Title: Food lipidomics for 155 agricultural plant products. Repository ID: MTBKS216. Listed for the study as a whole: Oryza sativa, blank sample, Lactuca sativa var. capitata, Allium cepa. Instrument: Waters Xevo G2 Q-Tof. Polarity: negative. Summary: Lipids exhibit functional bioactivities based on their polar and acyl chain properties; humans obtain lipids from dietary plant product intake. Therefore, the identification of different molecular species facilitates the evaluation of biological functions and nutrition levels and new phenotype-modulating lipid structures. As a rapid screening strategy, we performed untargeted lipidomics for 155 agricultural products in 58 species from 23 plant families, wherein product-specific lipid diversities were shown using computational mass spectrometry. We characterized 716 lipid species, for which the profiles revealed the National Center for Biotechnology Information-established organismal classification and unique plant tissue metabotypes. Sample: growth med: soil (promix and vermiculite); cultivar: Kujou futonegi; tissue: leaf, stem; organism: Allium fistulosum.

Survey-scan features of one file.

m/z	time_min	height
245.9466	10.43	2.1e2
194.0811	10.43	2.0e2
134.0375	10.43	4.0e2
698.4810	10.43	1.9e2
197.8084	10.44	5.7e2
263.8949	10.44	2.2e2
430.6329	10.44	4.0e2
938.5437	10.44	2.9e2
221.8445	10.44	2.5e2
219.8446	10.44	6.1e2
182.8382	10.44	5.4e2
696.4719	10.44	4.4e2
187.9453	10.45	3.6e2
123.0578	10.46	2.4e2
231.9311	10.46	2.4e2
219.8423	10.46	3.1e2
137.0111	10.47	2.5e2
670.4512	10.48	3.4e2
734.4553	10.48	1.9e2
951.5138	10.48	2.0e2
139.0082	10.49	3.7e2
939.5176	10.49	3.7e2
199.8038	10.49	4.6e2
136.0516	10.49	2.2e2
432.6375	10.49	2.1e2
219.8490	10.50	5.8e2
124.0523	10.50	3.7e2
693.4515	10.50	3.3e2
157.9320	10.50	2.7e2
486.2926	10.51	4.8e2
150.0659	10.52	3.3e2
187.9458	10.52	2.5e2
106.0404	10.52	2.5e2
324.7136	10.52	2.4e2
693.4564	10.53	4.5e2
320.7173	10.53	3.9e2
195.8094	10.53	2.9e2
938.5457	10.54	4.4e2
318.7229	10.54	3.7e2
142.8829	10.55	3.7e2
146.9644	10.56	3.1e2
672.4671	10.57	3.8e2
219.8512	10.57	3.0e2
255.8290	10.57	2.7e2
130.0442	10.57	2.7e2
146.8798	10.57	2.0e2
144.8811	10.57	5.7e2
134.8981	10.57	2.1e2
101.9335	10.58	3.2e2
187.9421	10.58	2.9e2
102.9303	10.58	2.6e2
938.5668	10.58	2.6e2
696.4715	10.59	7.1e2
123.0548	10.59	2.6e2
691.4364	10.59	2.2e2
195.8120	10.60	3.5e2
322.7132	10.60	4.5e2
937.5355	10.60	4.2e2
322.7188	10.61	4.2e2
139.0087	10.61	2.0e2
952.5225	10.61	2.0e2
182.8358	10.62	2.4e2
320.7193	10.63	4.6e2
123.0577	10.63	2.8e2
953.5283	10.63	2.2e2
120.0576	10.64	2.6e2
127.0485	10.64	2.4e2
938.5362	10.64	2.3e2
693.4502	10.65	4.8e2
226.8991	10.65	2.9e2
697.4833	10.65	5.1e2
255.8259	10.66	2.9e2
201.9577	10.67	2.6e2
142.8817	10.67	3.6e2
199.8032	10.67	3.0e2
136.0496	10.68	3.7e2
101.9355	10.68	3.6e2
938.5340	10.68	3.0e2
240.8696	10.68	2.3e2
197.8071	10.68	5.8e2
320.7157	10.68	4.3e2
756.4500	10.69	2.3e2
187.9425	10.69	2.7e2
231.9315	10.69	2.4e2
691.4292	10.69	3.6e2
693.4446	10.69	3.0e2
695.4719	10.70	7.1e2
669.4487	10.70	6.1e2
938.5475	10.70	3.0e2
324.7148	10.71	2.3e2
159.9764	10.71	2.2e2
219.8450	10.72	4.0e2
282.9175	10.72	2.4e2
155.8678	10.72	2.1e2
101.9347	10.73	4.1e2
953.5241	10.73	2.8e2
320.7192	10.74	5.5e2
937.5351	10.74	2.7e2
106.0411	10.74	4.0e2
318.7211	10.74	2.6e2
